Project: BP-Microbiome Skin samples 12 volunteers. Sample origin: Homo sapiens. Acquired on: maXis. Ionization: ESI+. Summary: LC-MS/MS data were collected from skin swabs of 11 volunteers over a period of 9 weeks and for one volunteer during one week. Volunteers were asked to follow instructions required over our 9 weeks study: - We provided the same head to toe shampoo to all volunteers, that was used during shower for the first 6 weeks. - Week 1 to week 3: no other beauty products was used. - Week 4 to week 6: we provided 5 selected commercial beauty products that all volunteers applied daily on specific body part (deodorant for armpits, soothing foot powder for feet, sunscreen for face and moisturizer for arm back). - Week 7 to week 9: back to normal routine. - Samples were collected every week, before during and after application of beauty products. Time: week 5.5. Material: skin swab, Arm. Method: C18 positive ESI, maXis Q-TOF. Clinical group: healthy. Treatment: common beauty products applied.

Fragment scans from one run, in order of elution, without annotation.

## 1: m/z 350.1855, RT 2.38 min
	110.072 11
	124.862 15
	135.068 15
	144.057 12
	247.068 13
	252.122 16
	284.920 12
	317.005 16
	321.046 13
	334.171 11
	339.388 15
	347.916 12
	347.964 17
	350.190 100

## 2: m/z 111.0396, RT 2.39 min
	77.996 100
	87.001 32
	99.015 68

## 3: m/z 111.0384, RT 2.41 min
	74.976 70
	99.019 100
	102.035 77

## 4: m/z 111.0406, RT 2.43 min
	81.522 42
	93.039 43
	97.027 43
	98.512 100
	99.011 41
	99.532 63
	99.659 26
	108.535 41

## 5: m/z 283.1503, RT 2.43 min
	95.083 58
	109.067 100
	138.088 28
	196.126 35
	197.124 38
	222.060 39
	225.115 36
	231.135 31
	247.097 34
	264.117 29
	265.194 22
	267.120 41
	267.150 31
	283.149 93

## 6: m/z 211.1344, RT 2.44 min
	82.039 54
	89.060 56
	105.034 38
	109.063 100
	125.098 54
	133.102 48
	149.111 42
	153.084 36
	165.100 61
	169.119 40
	187.989 43
	193.007 62
	195.122 71
	195.178 49

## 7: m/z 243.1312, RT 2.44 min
	86.096 31
	89.965 24
	111.080 33
	132.099 41
	144.102 25
	149.098 32
	179.107 18
	191.142 30
	197.131 67
	207.134 27
	223.098 35
	225.133 26
	230.070 19
	243.131 100

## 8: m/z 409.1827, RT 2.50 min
	124.038 28
	155.031 17
	187.093 17
	235.090 20
	240.060 19
	250.061 19
	267.172 27
	307.110 21
	312.115 21
	324.998 21
	343.068 19
	375.218 19
	407.190 24
	409.182 100

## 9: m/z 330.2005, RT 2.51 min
	105.035 40
	110.062 31
	149.057 100
	151.050 48
	161.928 27
	179.075 37
	185.154 27
	195.092 29
	233.156 29
	238.074 34
	246.953 39
	283.174 29
	299.060 37
	314.187 32

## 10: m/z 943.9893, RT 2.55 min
	317.101 17
	324.693 25
	424.130 23
	448.039 28
	485.058 20
	502.796 17
	506.440 22
	541.154 19
	562.164 20
	569.641 18
	593.195 22
	659.235 20
	760.099 18
	943.993 100

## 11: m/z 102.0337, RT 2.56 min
	102.126 100

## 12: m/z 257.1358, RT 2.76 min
	89.064 20
	101.031 12
	101.057 15
	109.063 19
	123.083 18
	133.085 16
	181.121 22
	197.071 11
	213.079 21
	221.116 15
	223.172 15
	239.149 14
	254.739 10
	257.136 100

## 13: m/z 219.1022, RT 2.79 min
	102.059 41
	131.085 30
	137.065 31
	158.070 40
	159.077 12
	161.066 25
	162.001 24
	174.066 36
	175.023 29
	189.094 100
	200.136 46
	201.091 42
	202.121 25
	219.105 62

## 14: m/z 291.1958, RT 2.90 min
	89.060 100
	90.061 52
	133.084 94
	133.101 72
	161.076 53
	177.109 98
	179.106 72
	188.109 57
	199.134 65
	221.172 66
	222.208 60
	227.103 50
	248.138 51
	274.167 93

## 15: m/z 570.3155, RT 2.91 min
	187.077 12
	195.112 12
	205.054 24
	249.110 29
	250.087 12
	250.113 12
	267.128 21
	293.040 13
	323.183 12
	517.817 13
	537.991 13
	546.202 14
	550.370 16
	570.318 100

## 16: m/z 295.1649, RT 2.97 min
	115.075 17
	121.032 19
	133.086 19
	139.050 64
	149.077 17
	151.101 20
	155.100 24
	177.075 17
	177.115 22
	178.071 18
	199.119 25
	225.065 19
	235.102 17
	295.163 100

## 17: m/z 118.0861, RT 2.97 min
	102.061 20
	118.088 100

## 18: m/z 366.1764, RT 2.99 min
	111.047 25
	129.060 30
	147.077 28
	173.124 30
	185.080 100
	186.082 24
	203.095 39
	217.099 23
	263.120 23
	269.139 23
	277.181 23
	331.136 49
	341.119 24
	351.228 30

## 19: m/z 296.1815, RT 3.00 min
	89.061 40
	102.067 42
	107.072 37
	109.101 40
	132.075 40
	133.087 100
	141.102 35
	141.161 33
	146.090 45
	155.100 41
	157.105 36
	177.128 40
	195.098 34
	221.137 35

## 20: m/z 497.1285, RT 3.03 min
	100.985 21
	123.083 18
	151.040 26
	166.111 31
	178.058 19
	181.051 100
	182.051 37
	193.093 22
	199.060 19
	258.084 18
	286.122 18
	325.088 39
	343.100 27
	462.756 24

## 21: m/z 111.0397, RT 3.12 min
	87.003 52
	90.523 35
	98.511 100
	99.009 43
	99.530 44

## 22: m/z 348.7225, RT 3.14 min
	89.060 39
	124.081 24
	133.087 100
	155.098 43
	177.152 25
	199.121 40
	212.137 26
	223.089 30
	226.098 26
	254.136 22
	265.158 26
	310.090 28
	312.131 29
	340.210 43

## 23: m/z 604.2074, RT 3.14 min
	174.059 15
	181.100 21
	185.041 45
	205.084 23
	219.066 18
	277.135 16
	333.369 17
	340.121 23
	441.150 23
	444.156 20
	453.243 20
	510.717 17
	601.186 20
	604.207 100

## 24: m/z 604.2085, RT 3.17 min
	117.071 99
	161.129 77
	182.083 72
	183.080 80
	199.111 100
	265.136 77
	276.930 81
	280.957 91
	296.155 90
	301.071 74
	360.181 75
	379.149 80
	426.176 74
	604.211 97

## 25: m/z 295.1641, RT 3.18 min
	87.040 65
	121.043 66
	139.050 55
	139.118 63
	140.058 41
	177.062 66
	193.123 100
	194.970 46
	199.131 45
	213.128 60
	230.918 51
	249.170 45
	259.088 55
	275.100 68

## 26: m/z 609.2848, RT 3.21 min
	139.113 8
	167.068 8
	217.105 8
	233.074 100
	247.097 7
	265.104 11
	269.132 7
	284.158 7
	351.175 15
	401.154 8
	421.184 26
	422.224 9
	423.185 10
	437.153 9

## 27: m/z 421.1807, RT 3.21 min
	131.058 30
	167.068 53
	175.110 33
	193.087 35
	205.108 33
	231.184 27
	233.076 100
	251.012 33
	265.106 27
	267.055 29
	282.055 29
	297.076 30
	315.084 39
	383.151 42

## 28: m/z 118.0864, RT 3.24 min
	98.363 17
	118.087 100

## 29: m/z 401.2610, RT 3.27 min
	102.067 55
	133.085 40
	177.112 49
	221.140 87
	243.147 52
	265.168 53
	298.140 38
	309.188 53
	357.210 42
	384.230 73
	384.738 60
	392.743 100
	393.251 46
	395.233 45

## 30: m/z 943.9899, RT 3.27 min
	331.130 40
	362.944 33
	397.124 38
	398.460 32
	447.144 32
	501.211 34
	551.101 42
	580.990 39
	769.346 32
	810.300 40
	907.288 33
	919.472 48
	943.990 78
	943.999 100

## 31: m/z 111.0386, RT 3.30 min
	96.010 100
	99.013 84
	100.035 76

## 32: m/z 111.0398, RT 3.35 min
	87.003 66
	88.026 100
	97.031 80

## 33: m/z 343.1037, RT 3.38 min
	99.063 44
	99.079 53
	119.082 47
	148.101 50
	156.107 63
	163.073 93
	175.072 51
	251.198 100
	283.034 43
	285.178 45
	296.172 45
	303.099 43
	307.190 57
	341.358 47

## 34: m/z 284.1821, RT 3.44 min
	86.024 74
	95.048 56
	111.082 66
	147.076 71
	151.111 74
	189.131 49
	223.101 87
	227.127 51
	232.055 100
	249.107 51
	249.148 57
	253.088 84
	265.139 75
	269.200 66

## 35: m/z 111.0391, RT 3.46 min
	79.021 100
	88.970 54
	96.012 72
	99.017 88

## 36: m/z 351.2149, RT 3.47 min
	135.124 28
	173.155 21
	181.087 23
	233.077 20
	252.115 24
	291.124 31
	312.871 19
	331.171 23
	332.201 24
	333.207 26
	333.293 19
	335.296 22
	349.196 31
	351.214 100

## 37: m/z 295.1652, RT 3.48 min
	101.057 34
	121.039 66
	123.081 31
	125.078 31
	139.113 37
	185.100 28
	195.006 42
	205.122 28
	215.124 28
	241.155 33
	255.018 28
	266.267 30
	277.152 45
	295.166 100

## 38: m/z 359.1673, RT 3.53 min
	80.950 43
	101.063 35
	114.101 47
	149.099 41
	163.075 100
	169.145 35
	182.075 38
	223.142 38
	229.124 36
	263.168 46
	280.198 35
	289.184 54
	307.203 54
	323.205 45

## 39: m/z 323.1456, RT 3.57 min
	97.066 13
	101.101 14
	103.069 13
	157.082 12
	166.080 13
	173.153 13
	209.130 12
	243.135 13
	246.247 14
	262.063 13
	283.268 13
	286.997 13
	307.182 13
	323.147 100

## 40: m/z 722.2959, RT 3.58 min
	181.049 100
	182.051 35
	183.002 16
	194.127 22
	199.062 30
	222.116 18
	253.142 17
	325.093 17
	331.156 16
	338.938 18
	343.103 22
	483.716 18
	673.270 21
	710.402 18

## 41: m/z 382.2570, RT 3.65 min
	91.058 26
	123.048 23
	139.036 32
	151.074 25
	158.131 25
	179.139 34
	197.164 25
	204.116 23
	285.071 21
	290.202 57
	322.259 35
	337.115 26
	346.161 25
	382.259 100

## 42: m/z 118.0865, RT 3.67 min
	117.089 6
	118.065 14
	118.086 100

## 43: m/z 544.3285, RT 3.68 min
	163.111 50
	183.096 52
	201.136 52
	233.116 50
	289.082 52
	319.161 55
	362.925 65
	447.089 59
	485.059 55
	499.761 56
	507.492 100
	510.488 71
	523.834 53
	537.959 53

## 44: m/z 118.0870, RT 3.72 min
	99.082 22
	118.086 100

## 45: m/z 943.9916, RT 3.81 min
	116.075 25
	265.077 34
	288.086 29
	295.045 35
	333.133 26
	351.224 24
	371.124 29
	387.147 44
	391.239 23
	443.260 26
	583.047 23
	594.178 23
	678.676 30
	943.993 100

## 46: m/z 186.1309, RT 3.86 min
	89.043 38
	125.986 100
	135.989 46
	151.072 29
	153.092 53
	163.025 30
	163.115 42
	164.121 58
	171.975 52
	181.036 31
	181.124 43

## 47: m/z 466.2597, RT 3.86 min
	167.068 64
	189.130 62
	204.124 69
	230.118 60
	243.119 63
	282.957 57
	295.236 87
	314.191 58
	353.089 60
	356.189 62
	379.249 60
	389.091 64
	413.230 100
	429.233 61

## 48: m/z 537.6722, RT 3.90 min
	87.043 44
	124.081 100
	133.085 51
	143.883 62
	155.095 42
	184.071 48
	195.095 41
	228.844 47
	349.178 45
	427.761 46
	431.090 50
	481.300 45
	535.132 44
	535.283 44

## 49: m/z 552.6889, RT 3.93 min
	89.062 62
	90.064 67
	125.060 57
	133.085 100
	155.100 61
	163.078 59
	168.106 64
	177.116 83
	178.116 58
	181.068 62
	189.086 57
	199.125 59
	243.156 60
	353.190 58

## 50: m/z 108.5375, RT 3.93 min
	97.519 52
	98.513 100
	106.755 20

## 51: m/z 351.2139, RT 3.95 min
	183.117 76
	217.003 79
	217.105 100
	231.135 95
	243.125 76
	259.098 79
	275.084 74
	276.113 81
	289.018 71
	315.196 88
	333.206 79
	349.190 88

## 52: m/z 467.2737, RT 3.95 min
	123.046 19
	123.081 18
	127.076 18
	149.070 23
	176.103 30
	193.054 18
	196.076 22
	246.160 23
	261.140 21
	272.180 19
	279.171 25
	451.256 24
	457.774 22
	467.271 100

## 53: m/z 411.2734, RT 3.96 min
	87.045 47
	105.059 71
	165.087 63
	188.062 48
	219.137 49
	257.067 46
	261.015 50
	270.066 64
	337.180 50
	353.205 49
	391.190 56
	393.223 60
	408.113 50
	409.212 100

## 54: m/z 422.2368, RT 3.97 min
	123.083 39
	125.056 37
	217.107 49
	217.145 39
	219.090 38
	243.142 39
	245.141 63
	261.137 36
	275.150 38
	317.696 39
	354.084 37
	369.197 56
	385.212 55
	387.202 100

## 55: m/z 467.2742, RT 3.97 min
	87.047 25
	89.067 30
	159.099 27
	166.090 31
	207.094 25
	231.123 27
	233.113 26
	241.124 25
	249.129 24
	323.098 25
	329.897 28
	346.409 25
	431.228 33
	467.273 100

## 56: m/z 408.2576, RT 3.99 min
	125.100 33
	127.074 31
	177.104 32
	184.851 30
	203.130 35
	213.119 40
	231.119 100
	355.208 40
	356.210 40
	373.224 60
	373.449 47
	384.197 35
	391.243 37
	391.998 38

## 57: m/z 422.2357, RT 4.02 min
	121.065 75
	133.098 65
	139.085 100
	143.064 76
	208.080 60
	214.049 82
	218.102 65
	227.130 97
	243.122 62
	351.258 63
	361.147 67
	387.195 97
	393.354 80
	407.391 66

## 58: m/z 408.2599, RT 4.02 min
	165.126 30
	181.017 33
	189.093 38
	189.113 36
	199.100 30
	213.109 30
	231.122 37
	231.169 42
	259.168 36
	281.167 30
	355.215 38
	356.212 35
	373.222 100
	374.222 32

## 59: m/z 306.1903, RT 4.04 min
	101.060 29
	111.045 58
	113.062 29
	125.097 39
	129.058 28
	142.985 27
	209.113 24
	229.139 28
	264.082 29
	286.001 33
	289.169 100
	290.161 29
	292.007 25
	306.195 31

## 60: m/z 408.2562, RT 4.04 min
	97.102 24
	111.082 23
	129.087 20
	143.099 22
	175.112 22
	193.131 20
	195.120 20
	207.100 20
	245.140 20
	251.166 23
	273.185 19
	349.966 21
	373.222 100
	391.220 20

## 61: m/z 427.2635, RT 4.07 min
	101.067 32
	137.093 33
	156.077 41
	187.112 36
	193.162 31
	247.169 29
	268.164 36
	271.125 38
	347.230 31
	356.182 34
	392.246 32
	409.274 30
	425.232 34
	427.267 100

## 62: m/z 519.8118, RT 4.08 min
	80.055 43
	89.057 35
	124.075 33
	133.087 41
	134.093 41
	140.069 100
	155.101 42
	194.135 35
	199.125 35
	269.041 36
	272.830 39
	314.871 33
	327.195 35
	341.156 47

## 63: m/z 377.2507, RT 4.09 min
	83.051 40
	131.083 31
	141.102 38
	147.110 43
	195.123 31
	203.066 31
	217.145 100
	218.143 43
	237.149 35
	253.104 57
	270.831 41
	277.215 29
	359.247 86
	361.208 35

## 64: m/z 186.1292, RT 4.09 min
	107.065 25
	142.093 25
	144.000 28
	145.102 31
	146.109 32
	146.126 13
	149.094 20
	162.004 25
	163.115 100
	167.104 27
	173.967 7
	181.020 25
	181.129 13
	186.131 50

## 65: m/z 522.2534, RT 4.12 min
	101.065 49
	111.080 44
	125.061 45
	137.062 50
	173.090 43
	184.109 44
	213.112 100
	331.136 48
	341.160 57
	344.247 45
	359.169 47
	487.217 44
	498.495 45
	519.257 53

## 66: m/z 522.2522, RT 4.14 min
	167.104 27
	203.083 28
	209.084 27
	213.115 35
	245.151 38
	245.253 42
	248.931 28
	312.172 29
	325.141 100
	359.175 36
	377.181 27
	452.279 30
	519.288 43
	519.326 30

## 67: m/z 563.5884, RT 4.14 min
	80.053 44
	87.049 48
	89.065 51
	133.085 77
	177.112 100
	217.140 45
	219.115 45
	265.156 45
	267.153 45
	279.812 52
	282.739 50
	295.079 49
	306.946 59
	558.828 45

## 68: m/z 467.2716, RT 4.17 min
	102.067 65
	121.039 32
	132.942 27
	139.051 31
	172.142 33
	221.122 31
	251.120 46
	265.133 28
	285.840 28
	311.165 42
	396.253 35
	433.210 35
	465.235 30
	467.272 100

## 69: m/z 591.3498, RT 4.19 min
	87.047 14
	133.085 10
	159.077 10
	161.059 9
	177.108 19
	187.080 9
	188.101 10
	199.130 14
	226.744 10
	278.190 100
	279.199 17
	331.119 9
	476.715 9
	503.319 9

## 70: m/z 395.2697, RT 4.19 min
	118.086 100
	119.089 11
	135.047 14
	151.078 16
	187.063 13
	233.189 12
	237.171 17
	295.226 14
	304.187 13
	314.138 12
	343.234 17
	377.220 14
	377.278 14
	395.268 12

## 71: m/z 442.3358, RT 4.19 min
	117.090 51
	118.094 81
	172.066 47
	175.131 50
	231.111 42
	251.182 81
	294.239 41
	294.990 43
	349.252 44
	391.243 44
	393.042 42
	410.281 44
	420.837 46
	425.307 100

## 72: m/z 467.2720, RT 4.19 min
	102.065 88
	145.104 58
	149.055 64
	163.116 73
	167.104 60
	177.104 79
	178.116 64
	185.130 58
	197.111 100
	292.136 62
	325.672 70
	377.019 69
	417.271 58
	433.228 85

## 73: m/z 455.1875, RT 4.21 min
	118.098 38
	120.080 48
	131.070 49
	231.126 38
	247.125 36
	257.108 41
	357.041 48
	371.906 36
	403.276 37
	422.258 39
	423.193 43
	434.697 38
	453.207 59
	455.185 100

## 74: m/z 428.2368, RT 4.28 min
	125.036 88
	133.084 89
	135.082 72
	153.050 79
	185.094 88
	193.126 90
	233.121 89
	250.093 85
	274.141 72
	279.161 79
	291.086 93
	337.169 85
	359.212 72
	359.249 100

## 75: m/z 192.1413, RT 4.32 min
	105.965 30
	107.051 47
	119.049 100
	131.935 55
	156.938 35
	162.001 17
	170.970 43
	176.893 32
	190.063 50

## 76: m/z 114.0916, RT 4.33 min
	96.084 22
	114.093 100

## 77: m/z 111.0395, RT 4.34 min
	74.978 34
	88.023 40
	89.096 34
	92.018 19
	98.879 22
	99.011 100
	108.017 50

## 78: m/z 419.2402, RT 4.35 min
	109.097 66
	118.059 55
	145.104 51
	189.122 59
	194.984 46
	210.123 53
	215.135 42
	217.102 48
	228.135 100
	245.146 44
	272.154 52
	284.102 69
	369.128 42
	383.232 47

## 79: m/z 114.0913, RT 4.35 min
	94.806 28
	102.509 6
	114.094 100

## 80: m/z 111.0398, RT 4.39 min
	74.978 100
	75.031 24
	97.027 88
	99.014 87

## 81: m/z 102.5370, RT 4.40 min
	79.019 100
	84.964 35
	88.027 33
	91.027 40

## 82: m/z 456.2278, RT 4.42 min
	123.055 16
	141.055 17
	196.876 32
	229.091 19
	239.127 100
	240.135 37
	258.088 16
	328.203 16
	335.227 17
	337.147 17
	379.362 20
	422.327 17
	439.239 15
	456.228 15

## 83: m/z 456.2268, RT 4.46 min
	172.009 43
	211.092 27
	263.123 23
	325.102 23
	353.149 26
	362.252 35
	384.108 23
	395.260 27
	395.292 33
	401.195 26
	433.512 27
	437.216 43
	438.298 26
	456.224 100

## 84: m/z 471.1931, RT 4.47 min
	175.028 29
	177.117 26
	225.154 26
	241.081 28
	245.074 36
	246.098 36
	251.160 27
	263.094 26
	277.168 29
	387.227 26
	399.215 29
	452.292 41
	462.239 28
	471.188 100

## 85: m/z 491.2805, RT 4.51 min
	177.133 9
	199.112 11
	233.077 9
	261.147 10
	293.697 12
	319.129 9
	327.191 9
	333.169 9
	343.359 9
	368.235 10
	392.392 10
	476.337 10
	489.258 9
	491.284 100

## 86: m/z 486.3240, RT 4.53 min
	85.888 25
	95.085 23
	131.070 36
	153.092 23
	155.138 36
	229.179 41
	285.208 23
	303.215 100
	304.217 40
	377.247 41
	378.263 23
	433.284 28
	451.289 27
	469.301 23

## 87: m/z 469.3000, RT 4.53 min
	95.087 82
	131.073 100
	140.069 49
	143.109 48
	149.088 44
	155.139 57
	173.163 43
	250.115 44
	303.215 90
	359.248 65
	377.254 61
	377.316 42
	378.253 58
	451.303 71

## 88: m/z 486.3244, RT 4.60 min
	141.052 55
	149.084 54
	153.092 67
	173.158 44
	189.124 48
	211.058 44
	231.142 55
	245.076 46
	304.215 42
	315.094 50
	359.243 42
	377.254 47
	433.280 100
	447.174 43

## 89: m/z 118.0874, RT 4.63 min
	118.087 100
	118.123 20

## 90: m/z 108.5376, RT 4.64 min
	86.006 56
	89.505 51
	90.946 36
	97.516 23
	98.513 100

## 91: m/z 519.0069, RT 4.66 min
	102.071 85
	109.063 100
	117.069 90
	173.140 87
	175.110 96
	178.082 83
	246.132 91
	313.183 87
	481.231 83
	481.296 88
	486.285 83
	507.478 91
	516.516 84
	517.282 88
